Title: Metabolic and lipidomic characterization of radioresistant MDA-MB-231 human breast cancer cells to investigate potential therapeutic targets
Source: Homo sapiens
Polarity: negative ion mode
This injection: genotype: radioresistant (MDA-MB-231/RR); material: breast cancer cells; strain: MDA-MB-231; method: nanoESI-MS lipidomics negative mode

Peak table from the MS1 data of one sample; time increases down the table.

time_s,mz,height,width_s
11,646.0,1.6e3,1
11,1082.1,1.5e3,1
11,733.3,1.4e3,2
11,509.3,4.0e3,4
11,745.6,3.0e3,6
11,640.0,2.9e3,3
11,844.4,2.9e3,5
11,883.6,2.5e3,4
11,657.9,2.5e3,8
11,1096.7,2.5e3,1
11,1059.3,2.4e3,3
11,601.0,2.2e3,8
11,484.4,1.9e3,1
11,888.3,1.9e3,1
11,554.9,1.9e3,2
11,654.0,1.8e3,2
11,1053.5,1.8e3,2
11,1046.7,1.7e3,1
11,1077.5,1.5e3,1
11,816.9,1.4e3,1
11,863.9,3.2e3,2
11,838.4,2.4e3,8
11,834.9,2.2e3,2
11,553.0,2.0e3,7
11,847.4,1.8e3,1
11,572.8,1.7e3,1
11,575.1,1.6e3,3
11,636.0,1.6e3,1
11,794.6,1.5e3,1
11,559.9,3.5e3,8
11,631.7,3.1e3,3
11,776.5,2.8e3,2
11,551.6,2.5e3,3
11,862.7,2.0e3,4
11,742.5,1.9e3,4
11,904.1,1.2e3,2
12,806.3,3.6e3,7
12,579.7,3.4e3,2
12,591.2,3.1e3,10
12,778.5,2.4e3,4
12,767.5,2.3e3,4
12,820.4,2.2e3,5
12,506.8,1.8e3,1
12,1091.0,1.7e3,2
12,678.3,1.4e3,1
12,835.6,3.9e3,7
12,630.1,3.4e3,5
12,816.5,2.3e3,4
12,1070.8,1.9e3,1
12,1057.2,1.8e3,3
12,813.4,1.8e3,4
12,867.4,1.5e3,1
12,984.5,1.3e3,1
12,658.9,1.2e3,1
12,805.4,3.3e3,5
12,833.4,2.9e3,4
12,1085.8,2.3e3,6
12,846.4,2.1e3,2
12,620.8,2.1e3,3
12,620.1,2.0e3,7
12,484.2,2.0e3,3
12,1030.2,2.0e3,7
12,1044.9,1.7e3,3
12,1085.5,1.6e3,4
12,534.4,3.5e3,3
12,633.7,3.1e3,3
12,863.3,2.8e3,1
12,840.5,2.3e3,2
12,658.5,2.2e3,1
12,604.2,2.1e3,2
12,742.6,2.1e3,4
12,771.7,2.0e3,5
12,873.5,1.9e3,1
12,1075.6,1.9e3,1
12,627.1,1.8e3,4
12,814.2,1.8e3,2
12,509.4,3.7e3,3
12,551.2,3.3e3,6
12,556.3,3.1e3,2
12,804.4,2.7e3,4
12,1088.3,2.6e3,4
12,746.5,2.6e3,4
12,604.6,2.5e3,2
12,865.5,2.5e3,2
12,1058.0,2.3e3,1
12,1034.1,2.1e3,2
12,570.4,1.9e3,2
12,555.0,1.7e3,1
12,764.9,1.7e3,1
12,662.2,1.6e3,1
12,1014.6,2.6e3,3
12,1012.6,2.4e3,7
12,1039.3,2.0e3,1
12,533.3,2.0e3,1
12,802.6,1.9e3,2
12,571.0,1.9e3,6
12,620.3,1.9e3,3
12,714.6,1.7e3,1
12,1027.7,1.5e3,1
12,574.0,1.4e3,1
